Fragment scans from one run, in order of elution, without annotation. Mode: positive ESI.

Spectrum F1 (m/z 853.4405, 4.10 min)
132.103, 46
245.183, 35
471.278, 72
472.278, 43
639.365, 36
850.724, 54
851.047, 100
851.388, 42
851.735, 30
853.449, 67

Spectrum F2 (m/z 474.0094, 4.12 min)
129.104, 52
130.088, 39
136.076, 67
147.115, 53
166.088, 45
215.123, 52
229.154, 43
253.165, 71
270.190, 46
278.151, 100

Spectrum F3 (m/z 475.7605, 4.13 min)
120.083, 35
136.079, 100
147.113, 33
253.164, 63
270.194, 33
278.151, 59
279.161, 25
329.152, 31
385.220, 51
426.313, 46

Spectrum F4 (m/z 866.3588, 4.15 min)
227.101, 100
313.152, 30
374.168, 40
425.164, 20
539.247, 51
554.209, 95
555.212, 38
683.261, 22
701.275, 59
702.280, 20

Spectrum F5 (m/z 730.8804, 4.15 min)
187.109, 20
187.141, 21
202.081, 34
259.105, 37
344.191, 35
372.191, 31
504.278, 20
545.267, 25
562.270, 26
730.878, 100

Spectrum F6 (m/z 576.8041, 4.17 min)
120.083, 42
159.099, 15
201.124, 19
219.148, 100
247.144, 21
300.158, 44
362.206, 36
564.311, 40
565.317, 16
576.804, 29

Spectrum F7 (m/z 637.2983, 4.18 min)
120.084, 36
129.106, 25
159.093, 100
166.087, 23
173.131, 25
219.155, 27
235.111, 27
286.144, 23
335.136, 64
352.167, 37

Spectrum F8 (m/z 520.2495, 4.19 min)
110.073, 15
120.083, 23
136.079, 30
192.104, 15
235.120, 21
237.122, 100
238.126, 18
263.139, 60
265.118, 18
382.184, 19

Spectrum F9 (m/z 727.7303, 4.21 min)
136.077, 8
187.145, 100
188.149, 15
212.105, 11
215.139, 64
216.141, 7
330.162, 19
387.189, 8
462.235, 7
727.729, 32

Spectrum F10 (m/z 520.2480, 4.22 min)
120.080, 13
136.078, 16
166.092, 13
203.061, 9
229.157, 15
237.124, 99
257.148, 14
263.138, 100
265.118, 12
400.160, 29

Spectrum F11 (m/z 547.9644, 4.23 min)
86.100, 18
120.084, 40
129.104, 32
166.087, 100
185.166, 53
213.159, 29
270.180, 96
279.173, 24
355.269, 33
519.265, 35

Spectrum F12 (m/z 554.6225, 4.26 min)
86.099, 14
120.083, 49
165.102, 20
202.083, 23
229.156, 14
230.075, 51
276.133, 100
279.168, 19
343.164, 17
389.215, 16

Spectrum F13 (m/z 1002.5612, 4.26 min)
373.191, 14
517.311, 15
630.384, 13
782.417, 34
783.422, 14
800.435, 20
816.463, 14
913.518, 24
914.519, 13
1002.563, 100

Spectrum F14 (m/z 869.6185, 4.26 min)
358.168, 8
360.181, 9
391.195, 8
626.351, 9
705.436, 8
847.109, 10
866.426, 9
867.018, 9
867.892, 8
869.615, 100

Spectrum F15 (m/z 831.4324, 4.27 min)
229.156, 18
477.284, 9
665.378, 10
726.887, 12
773.887, 10
801.431, 9
827.790, 11
827.867, 15
829.710, 10
831.442, 100

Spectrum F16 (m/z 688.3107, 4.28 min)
104.057, 18
159.093, 100
240.098, 43
290.132, 16
301.154, 41
318.125, 16
318.180, 21
371.136, 26
529.220, 16
557.211, 15

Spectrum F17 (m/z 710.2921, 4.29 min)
171.114, 7
229.156, 19
300.163, 11
301.144, 8
393.124, 8
466.086, 8
557.210, 7
597.207, 35
598.202, 7
710.295, 100

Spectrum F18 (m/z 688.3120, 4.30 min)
130.067, 15
159.092, 100
187.085, 14
240.097, 39
290.132, 25
301.154, 24
318.178, 25
343.145, 16
371.136, 16
557.216, 19

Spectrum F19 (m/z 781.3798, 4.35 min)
120.083, 34
259.090, 61
260.091, 21
262.161, 14
263.140, 24
388.153, 20
406.159, 100
491.244, 35
519.244, 58
520.236, 16

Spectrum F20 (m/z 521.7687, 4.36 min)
86.100, 14
120.082, 100
249.124, 19
267.132, 14
389.265, 15
417.259, 20
418.264, 15
503.749, 12
512.765, 37
513.266, 17

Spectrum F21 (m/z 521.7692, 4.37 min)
120.082, 100
121.085, 7
166.083, 6
225.169, 9
249.124, 12
253.165, 7
263.137, 9
267.134, 16
417.257, 14
512.769, 13

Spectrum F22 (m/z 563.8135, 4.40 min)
132.104, 52
155.120, 90
159.088, 55
160.095, 50
173.128, 70
302.166, 100
312.150, 57
373.234, 50
379.229, 97
423.230, 56

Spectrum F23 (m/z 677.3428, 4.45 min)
120.084, 19
174.088, 40
202.085, 34
349.147, 73
448.211, 30
564.311, 23
565.314, 18
576.801, 16
669.835, 20
677.339, 100

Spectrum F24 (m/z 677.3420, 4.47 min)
120.083, 45
121.087, 25
157.060, 18
202.083, 51
288.204, 19
349.149, 21
564.311, 29
643.406, 20
675.310, 26
677.340, 100

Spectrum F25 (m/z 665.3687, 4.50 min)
130.069, 11
147.114, 26
173.129, 100
201.124, 48
260.195, 13
428.286, 30
509.272, 10
544.540, 12
591.348, 27
592.359, 22

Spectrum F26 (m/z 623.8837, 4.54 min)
136.093, 2
173.129, 2
185.165, 4
187.145, 14
215.138, 4
217.081, 2
348.195, 3
408.231, 6
491.260, 2
622.029, 100

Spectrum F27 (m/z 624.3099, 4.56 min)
120.082, 7
185.166, 16
187.146, 6
247.111, 60
248.113, 8
398.213, 4
414.174, 4
529.203, 4
622.027, 100
624.311, 6

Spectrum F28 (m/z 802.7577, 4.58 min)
245.079, 65
344.142, 57
417.716, 100
499.245, 62
605.824, 50
655.361, 98
655.850, 49
704.891, 57
786.427, 76
802.754, 51

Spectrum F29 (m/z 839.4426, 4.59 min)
267.132, 31
329.181, 16
381.178, 31
494.256, 27
756.907, 24
757.403, 31
830.444, 29
830.943, 28
836.131, 15
839.443, 100

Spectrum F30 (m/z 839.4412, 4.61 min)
267.132, 32
381.169, 45
382.172, 29
756.906, 58
757.404, 31
757.910, 43
830.439, 55
830.920, 28
835.456, 40
839.439, 100

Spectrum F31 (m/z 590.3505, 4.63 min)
201.122, 78
212.105, 22
229.118, 100
325.186, 22
341.213, 24
342.201, 94
343.203, 23
441.267, 30
442.264, 71
443.270, 25

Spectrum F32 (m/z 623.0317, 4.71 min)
120.084, 53
199.182, 23
415.969, 21
457.985, 28
476.005, 26
477.991, 43
523.953, 24
540.002, 86
550.797, 22
623.039, 100

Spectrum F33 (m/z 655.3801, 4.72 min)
212.103, 46
246.091, 41
341.220, 22
359.172, 73
360.174, 28
442.261, 100
458.236, 25
472.256, 81
509.269, 32
571.326, 99

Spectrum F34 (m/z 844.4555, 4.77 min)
136.078, 30
417.714, 100
418.216, 37
499.245, 50
499.747, 30
760.422, 23
793.438, 28
793.770, 27
834.424, 94
835.424, 61

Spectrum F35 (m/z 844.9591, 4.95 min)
229.119, 21
233.111, 30
245.128, 20
346.194, 49
660.351, 20
663.356, 23
663.856, 26
672.365, 22
729.898, 20
844.954, 100

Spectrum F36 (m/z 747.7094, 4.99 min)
104.057, 23
246.090, 30
333.122, 19
452.196, 12
703.370, 19
717.410, 11
741.377, 13
741.702, 17
742.035, 15
747.705, 100

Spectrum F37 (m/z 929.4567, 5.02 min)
835.957, 19
836.462, 17
917.993, 13
926.474, 12
926.830, 16
926.980, 18
927.498, 12
927.707, 16
927.941, 24
929.458, 100

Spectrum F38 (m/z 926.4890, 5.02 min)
327.215, 4
425.084, 3
546.220, 5
786.423, 5
787.945, 3
863.415, 5
922.008, 100
923.007, 81
924.015, 27
926.488, 14

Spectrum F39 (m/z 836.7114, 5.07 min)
262.123, 13
322.139, 28
390.177, 14
450.237, 40
519.220, 14
564.322, 17
775.472, 21
833.961, 82
834.462, 100
834.968, 56

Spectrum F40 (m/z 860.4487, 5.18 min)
267.135, 65
381.180, 75
382.177, 45
494.257, 75
670.860, 50
777.910, 94
778.410, 100
851.437, 53
851.936, 84
860.446, 45

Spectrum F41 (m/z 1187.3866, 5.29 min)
401.201, 100
402.201, 19
403.204, 12
502.243, 38
503.249, 12
589.280, 27
590.282, 10
702.368, 7
1056.093, 8
1185.628, 8

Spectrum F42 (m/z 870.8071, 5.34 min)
101.076, 53
202.088, 50
203.083, 100
260.106, 50
345.194, 51
373.195, 57
374.191, 66
469.276, 50
752.329, 54
870.815, 51

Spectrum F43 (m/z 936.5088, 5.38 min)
175.105, 16
306.148, 38
434.241, 100
547.327, 64
548.340, 18
646.394, 79
759.475, 44
760.479, 18
897.152, 15
936.505, 85

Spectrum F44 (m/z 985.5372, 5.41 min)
129.103, 36
136.079, 39
161.093, 96
401.201, 40
576.314, 69
689.404, 69
788.460, 56
789.465, 45
954.497, 40
983.856, 100

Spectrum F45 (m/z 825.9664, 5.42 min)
234.123, 33
262.115, 23
306.147, 27
390.177, 23
434.238, 74
547.329, 62
646.399, 37
759.476, 37
779.375, 22
825.963, 100

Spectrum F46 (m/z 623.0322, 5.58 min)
157.026, 25
270.998, 21
391.977, 23
475.997, 22
477.724, 23
481.752, 21
540.011, 100
558.021, 45
568.363, 22
623.036, 64

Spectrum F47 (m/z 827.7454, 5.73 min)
136.078, 64
253.117, 100
594.357, 22
717.321, 17
741.478, 25
753.845, 20
809.879, 16
825.362, 39
825.868, 32
825.971, 21

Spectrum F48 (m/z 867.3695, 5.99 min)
120.094, 6
125.134, 5
129.105, 7
171.105, 5
437.185, 13
438.200, 5
453.167, 100
454.168, 35
455.171, 13
598.002, 6

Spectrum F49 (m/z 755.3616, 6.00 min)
184.070, 15
268.119, 13
289.286, 11
361.272, 23
362.274, 11
363.277, 9
413.120, 9
437.193, 100
438.194, 30
439.194, 9

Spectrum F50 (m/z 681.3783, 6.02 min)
104.055, 15
265.150, 8
417.794, 9
437.191, 100
438.184, 18
491.159, 9
498.231, 9
540.958, 12
625.851, 8
678.330, 12

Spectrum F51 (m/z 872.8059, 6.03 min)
215.137, 27
306.149, 20
343.195, 100
437.194, 24
462.251, 30
722.400, 19
790.433, 20
793.447, 17
834.454, 19
872.802, 27

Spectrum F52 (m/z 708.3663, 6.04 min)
86.100, 10
120.091, 12
177.998, 12
184.073, 23
223.026, 10
224.136, 9
271.168, 10
437.189, 100
438.198, 21
438.309, 9

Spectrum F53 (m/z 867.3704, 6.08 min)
101.077, 3
215.142, 4
260.105, 3
437.187, 11
453.164, 100
454.171, 22
455.161, 13
523.001, 4
605.547, 5
605.586, 4

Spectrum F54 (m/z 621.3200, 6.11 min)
136.076, 100
184.075, 28
202.126, 30
207.116, 33
249.161, 99
277.162, 35
283.017, 71
301.215, 35
327.209, 28
562.275, 43

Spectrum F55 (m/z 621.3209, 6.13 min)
172.083, 33
241.176, 37
251.127, 29
283.016, 100
543.101, 28
548.138, 34
550.244, 41
553.182, 30
562.266, 54
619.276, 73

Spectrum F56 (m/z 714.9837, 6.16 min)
184.077, 13
365.678, 8
373.154, 7
383.160, 8
610.235, 8
659.555, 7
687.660, 8
688.665, 10
713.291, 39
714.981, 100

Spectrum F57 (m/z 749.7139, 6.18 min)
136.076, 25
184.076, 62
249.161, 100
250.162, 35
277.153, 60
348.186, 24
361.277, 32
605.542, 45
606.556, 51
746.586, 28

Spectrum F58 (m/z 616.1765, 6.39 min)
127.037, 3
137.109, 3
204.084, 5
244.107, 3
264.262, 5
481.212, 3
557.163, 20
558.168, 13
614.184, 7
616.173, 100

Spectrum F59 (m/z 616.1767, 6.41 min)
95.088, 3
131.053, 2
264.274, 2
498.141, 4
544.149, 3
555.174, 4
557.163, 33
558.163, 14
614.183, 10
616.174, 100

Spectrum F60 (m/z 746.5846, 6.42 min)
143.117, 9
184.073, 94
471.178, 9
563.551, 8
603.531, 26
604.530, 9
605.548, 100
606.552, 28
725.580, 9
744.584, 14

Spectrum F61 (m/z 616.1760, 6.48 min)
264.270, 1
498.151, 2
499.154, 1
555.166, 3
557.161, 46
557.333, 1
558.162, 16
559.169, 4
614.177, 10
616.175, 100

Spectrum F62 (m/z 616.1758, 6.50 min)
264.270, 3
339.288, 2
498.152, 1
555.164, 4
556.175, 1
557.163, 46
558.165, 15
559.169, 2
614.178, 5
616.175, 100

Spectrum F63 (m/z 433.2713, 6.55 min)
97.103, 6
144.012, 8
162.022, 12
226.257, 6
284.239, 100
285.238, 11
285.262, 7
370.240, 5
371.238, 8
387.263, 13

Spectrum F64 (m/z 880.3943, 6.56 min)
184.076, 7
249.070, 6
379.248, 6
421.097, 6
439.981, 5
601.508, 6
603.541, 7
604.527, 11
717.431, 6
880.391, 100

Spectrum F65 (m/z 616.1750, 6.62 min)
282.275, 1
498.147, 2
543.143, 1
555.164, 2
556.169, 1
557.161, 42
558.164, 15
559.166, 4
614.179, 6
616.174, 100

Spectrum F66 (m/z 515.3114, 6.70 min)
104.111, 42
146.986, 3
184.075, 3
313.273, 8
459.246, 100
460.247, 14
478.329, 10
479.327, 4
485.779, 10
515.309, 23

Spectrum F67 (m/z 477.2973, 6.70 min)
95.090, 8
97.103, 8
109.105, 6
122.112, 6
181.157, 8
184.072, 8
247.235, 14
278.224, 6
308.290, 11
339.288, 100

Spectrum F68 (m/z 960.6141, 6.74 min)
184.078, 3
302.301, 3
339.287, 100
340.292, 28
341.292, 4
404.249, 4
480.304, 50
481.318, 8
482.311, 4
525.300, 4

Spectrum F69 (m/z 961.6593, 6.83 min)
104.111, 13
339.288, 22
340.292, 7
438.296, 7
462.295, 11
480.305, 81
481.310, 17
482.358, 100
483.359, 40
522.362, 13

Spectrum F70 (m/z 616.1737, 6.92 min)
138.055, 42
204.090, 13
264.269, 34
311.152, 6
497.187, 7
504.516, 6
557.162, 23
558.172, 7
614.175, 10
616.177, 100

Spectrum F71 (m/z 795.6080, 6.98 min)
157.100, 3
184.074, 100
185.075, 8
338.994, 3
354.294, 3
515.237, 3
605.545, 4
606.555, 27
607.559, 12
795.611, 7

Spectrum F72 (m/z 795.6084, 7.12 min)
184.074, 100
185.076, 4
267.269, 2
422.269, 2
452.302, 2
605.538, 4
606.554, 14
607.555, 14
653.541, 2
795.602, 4

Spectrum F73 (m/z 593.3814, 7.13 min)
172.075, 24
200.135, 26
228.137, 23
268.228, 100
365.135, 30
382.268, 84
450.330, 34
467.355, 38
495.350, 26
544.340, 34

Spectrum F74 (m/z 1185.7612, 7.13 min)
203.049, 11
488.336, 6
615.585, 8
699.474, 7
791.587, 8
812.536, 8
1022.981, 6
1062.553, 6
1093.100, 6
1185.760, 100

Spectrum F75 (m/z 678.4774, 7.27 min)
121.066, 15
133.088, 18
177.118, 20
184.075, 100
184.105, 17
185.077, 19
247.206, 16
268.220, 16
291.233, 28
551.324, 15

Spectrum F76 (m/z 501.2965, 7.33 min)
145.998, 3
341.302, 14
361.276, 4
363.285, 4
381.311, 3
443.247, 11
461.262, 100
462.265, 6
477.229, 5
478.229, 3

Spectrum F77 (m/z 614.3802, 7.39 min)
138.057, 100
168.070, 33
186.075, 35
204.088, 34
264.269, 69
265.269, 28
366.137, 27
502.487, 14
520.506, 55
521.510, 44

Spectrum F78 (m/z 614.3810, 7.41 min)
138.057, 99
168.066, 57
186.078, 47
204.087, 97
264.268, 100
265.273, 30
366.136, 34
502.500, 34
520.507, 75
521.518, 29

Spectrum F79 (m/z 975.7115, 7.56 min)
264.267, 33
466.332, 31
508.369, 43
509.377, 22
510.286, 14
510.389, 100
511.390, 17
630.612, 86
631.620, 21
955.723, 14

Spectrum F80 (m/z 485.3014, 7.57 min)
101.066, 5
176.999, 6
312.289, 5
312.324, 8
342.309, 7
364.291, 5
427.257, 11
445.271, 100
446.285, 4
479.235, 5

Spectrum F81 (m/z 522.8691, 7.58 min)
98.988, 21
155.010, 15
175.131, 10
184.073, 34
331.205, 8
341.304, 100
354.303, 14
389.257, 8
421.268, 17
447.290, 8

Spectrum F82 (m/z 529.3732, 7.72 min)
133.088, 3
179.136, 4
341.304, 14
342.308, 7
343.306, 4
487.251, 3
499.316, 3
511.366, 10
512.372, 4
529.374, 100

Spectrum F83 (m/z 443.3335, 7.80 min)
95.089, 17
124.999, 8
149.130, 8
151.087, 9
151.131, 8
213.942, 13
244.949, 8
335.171, 9
371.117, 9
443.332, 100

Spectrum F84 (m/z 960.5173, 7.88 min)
120.085, 18
237.122, 100
238.124, 10
555.249, 11
683.321, 9
782.375, 9
890.982, 8
930.828, 10
956.029, 9
960.516, 8

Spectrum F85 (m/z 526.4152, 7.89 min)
102.096, 16
121.103, 10
123.121, 10
173.020, 25
255.233, 32
312.288, 66
340.175, 11
341.304, 100
342.309, 24
431.253, 10

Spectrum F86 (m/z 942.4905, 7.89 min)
204.089, 32
292.098, 13
366.139, 100
367.144, 20
520.508, 28
528.192, 13
569.207, 17
657.235, 77
658.224, 22
844.608, 15

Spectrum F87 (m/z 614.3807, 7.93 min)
138.056, 99
168.067, 64
186.077, 23
204.087, 85
264.267, 100
265.272, 21
366.137, 22
502.496, 22
520.507, 83
521.508, 29

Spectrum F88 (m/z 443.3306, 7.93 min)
95.089, 12
108.060, 9
157.097, 8
179.080, 9
180.187, 8
211.074, 9
243.172, 11
244.953, 9
283.258, 18
443.334, 100

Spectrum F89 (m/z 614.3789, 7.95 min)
138.056, 89
168.067, 41
186.077, 20
204.088, 27
264.268, 100
265.271, 18
366.136, 19
502.497, 13
520.506, 50
521.512, 12

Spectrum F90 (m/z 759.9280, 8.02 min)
168.066, 10
184.074, 100
186.077, 7
204.087, 19
264.267, 6
274.091, 26
292.103, 7
366.139, 22
520.508, 13
521.507, 7

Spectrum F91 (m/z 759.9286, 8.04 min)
168.067, 10
184.074, 100
204.087, 15
274.092, 32
292.101, 12
366.137, 26
520.509, 16
521.509, 9
577.514, 7
756.551, 7

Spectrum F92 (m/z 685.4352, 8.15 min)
184.074, 97
264.263, 8
265.264, 9
292.061, 5
311.166, 7
385.235, 5
608.396, 6
609.397, 5
665.457, 6
685.431, 100

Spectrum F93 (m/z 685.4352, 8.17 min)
115.076, 9
178.120, 9
184.074, 100
184.163, 7
204.086, 16
252.269, 7
343.178, 10
359.017, 7
553.324, 7
685.433, 58

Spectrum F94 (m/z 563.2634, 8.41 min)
104.111, 83
114.067, 8
125.003, 16
165.115, 7
184.076, 41
185.071, 7
310.305, 9
490.236, 8
501.324, 13
563.262, 100

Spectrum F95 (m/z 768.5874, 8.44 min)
146.983, 4
184.074, 100
185.076, 4
563.539, 3
627.531, 2
709.511, 11
710.521, 4
765.559, 2
766.559, 2
768.586, 15

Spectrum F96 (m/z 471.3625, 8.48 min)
97.103, 7
99.083, 6
137.096, 6
137.147, 5
151.072, 7
165.089, 100
181.121, 54
182.130, 6
325.236, 27
469.309, 6

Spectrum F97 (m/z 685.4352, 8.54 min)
123.044, 3
184.073, 29
211.097, 3
311.188, 3
321.112, 3
495.266, 3
506.370, 3
552.327, 4
553.330, 5
685.433, 100

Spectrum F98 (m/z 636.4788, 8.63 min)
233.173, 45
291.210, 23
349.265, 12
393.088, 12
418.291, 15
447.292, 21
505.330, 15
563.389, 11
581.237, 100
582.242, 17

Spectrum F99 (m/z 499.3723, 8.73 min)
107.053, 15
162.126, 12
163.117, 32
190.124, 37
208.131, 32
218.119, 26
234.114, 17
236.128, 100
237.129, 24
254.137, 70

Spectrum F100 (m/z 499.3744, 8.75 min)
121.067, 11
147.126, 13
162.126, 17
163.114, 13
190.124, 26
191.121, 11
208.133, 20
236.129, 100
252.121, 12
254.140, 55

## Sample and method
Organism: Homo sapiens
Instrument: maXis
Extract: ethyl acetate and methanol
Material: sputum
Method: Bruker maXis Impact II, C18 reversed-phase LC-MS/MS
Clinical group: cystic fibrosis
Project: Longitudinal CF Sputum Samples
